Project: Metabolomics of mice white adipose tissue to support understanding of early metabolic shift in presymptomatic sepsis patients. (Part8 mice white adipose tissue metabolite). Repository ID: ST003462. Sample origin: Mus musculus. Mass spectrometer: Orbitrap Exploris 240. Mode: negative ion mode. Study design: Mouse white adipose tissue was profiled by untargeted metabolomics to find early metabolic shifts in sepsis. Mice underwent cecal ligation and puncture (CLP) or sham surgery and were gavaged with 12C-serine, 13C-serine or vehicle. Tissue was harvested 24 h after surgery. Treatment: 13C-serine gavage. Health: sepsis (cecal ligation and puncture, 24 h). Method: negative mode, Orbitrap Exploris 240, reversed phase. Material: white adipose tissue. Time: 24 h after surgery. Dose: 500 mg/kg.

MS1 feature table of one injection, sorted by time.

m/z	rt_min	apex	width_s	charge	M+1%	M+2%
685.488	7.00	1.0e5	3	-	-	-
196.025	7.00	8.0e4	3	-	-	-
597.326	7.00	7.5e4	3	-	-	-
380.213	7.00	5.5e4	6	-	-	-
399.262	7.00	5.5e4	3	-	-	-
358.198	7.02	2.2e5	3	-	-	-
350.151	7.02	2.1e5	3	-	-	-
397.246	7.02	1.4e5	4	1	28	-
199.043	7.02	1.2e5	3	-	-	-
103.040	7.02	1.0e5	3	-	-	-
500.310	7.02	9.1e4	3	-	-	-
536.287	7.02	7.7e4	3	-	-	-
111.082	7.02	7.2e4	3	-	-	-
429.272	7.02	5.7e4	3	-	-	-
112.988	7.02	4.9e4	5	-	-	-
403.202	7.02	4.8e4	3	-	-	-
163.040	7.02	4.8e4	4	-	-	-
143.071	7.03	1.0e5	3	-	-	-
137.024	7.03	9.8e4	3	-	-	-
614.302	7.03	8.3e4	3	-	-	-
644.345	7.03	8.3e4	3	-	-	-
660.350	7.03	5.0e4	3	-	-	-
244.985	7.04	2.7e5	4	-	-	-
261.134	7.04	2.1e5	3	-	-	-
180.989	7.04	1.5e5	4	-	-	-
604.310	7.04	7.9e4	3	-	-	-
779.353	7.04	5.2e4	3	-	-	-
101.981	7.04	4.3e4	43	-	-	-
274.112	7.05	1.7e5	3	1	19	-
488.205	7.05	1.5e5	3	-	-	-
559.242	7.05	1.0e5	3	-	-	-
501.218	7.05	9.3e4	3	-	-	-
423.202	7.05	7.8e4	3	-	-	-
481.227	7.05	7.2e4	4	-	-	-
410.189	7.05	7.1e4	3	-	-	-
514.270	7.05	6.2e4	3	-	-	-
508.245	7.05	5.2e4	3	-	-	-
357.011	7.05	4.9e4	3	-	-	-
491.254	7.05	4.6e4	3	-	-	-
225.008	7.06	2.6e5	5	-	-	-
157.087	7.06	1.2e5	4	-	-	-
387.941	7.06	1.0e5	3	-	-	-
333.156	7.06	8.7e4	7	-	-	-
334.036	7.06	6.2e4	3	-	-	-
667.324	7.06	5.4e4	3	-	-	-
241.054	7.06	4.9e4	3	-	-	-
377.912	7.06	4.8e4	3	-	-	-
499.239	7.07	3.2e5	3	1	16	-
421.223	7.07	2.4e5	3	-	-	-
392.183	7.07	1.8e5	4	1	22	-
364.188	7.07	1.8e5	3	1	15	-
385.246	7.07	1.7e5	3	-	-	-
431.251	7.07	1.7e5	3	-	-	-
448.242	7.07	1.4e5	3	-	-	-
490.217	7.07	1.1e5	3	1	22	-
201.113	7.07	9.1e4	3	-	-	-
487.306	7.07	6.9e4	3	-	-	-
423.219	7.07	6.7e4	2	-	-	-
241.108	7.07	5.8e4	3	-	-	-
514.325	7.07	5.1e4	4	-	-	-
444.227	7.07	4.8e4	2	-	-	-
531.208	7.07	4.3e4	3	-	-	-
217.108	7.08	1.5e5	3	-	-	-
398.172	7.08	1.1e5	3	-	-	-
463.220	7.08	9.8e4	3	-	-	-
285.080	7.08	7.5e4	3	-	-	-
182.989	7.08	7.3e4	10	-	-	-
415.235	7.08	6.9e4	4	-	-	-
405.215	7.08	6.3e4	5	-	-	-
497.335	7.08	5.6e4	3	-	-	-
507.247	7.08	4.3e4	3	-	-	-
175.098	7.09	1.2e5	3	-	-	-
441.308	7.09	1.2e5	3	-	-	-
255.087	7.09	9.7e4	3	-	-	-
561.255	7.10	1.7e5	3	1	26	-
493.267	7.10	1.5e5	3	-	-	-
483.239	7.10	1.4e5	3	1	25	40
230.986	7.10	1.2e5	3	-	-	-
447.262	7.10	1.1e5	3	1	26	-
825.419	7.10	1.0e5	3	2	86	-
378.203	7.10	9.7e4	3	-	-	-
510.257	7.10	8.5e4	3	-	-	-
257.103	7.10	5.0e4	3	-	-	-
406.199	7.10	4.9e4	3	-	-	-
412.187	7.10	4.3e4	3	-	-	-
294.982	7.10	4.3e4	3	-	-	-
627.355	7.12	1.8e5	3	1	37	-
578.283	7.12	5.3e4	3	-	-	-
399.160	7.13	2.8e5	3	1	24	-
664.326	7.13	1.1e5	3	1	38	-
696.893	7.13	5.2e4	3	2	89	-
303.138	7.14	1.3e5	3	-	-	-
279.081	7.14	8.8e4	3	-	-	-
200.129	7.14	6.4e4	3	-	-	-
475.260	7.15	9.6e4	3	-	-	-
443.288	7.15	6.5e4	3	-	-	-
253.144	7.15	5.5e4	3	-	-	-
408.192	7.16	6.0e4	3	-	-	-
513.305	7.16	5.8e4	3	-	-	-
213.015	7.16	4.6e4	4	-	-	-
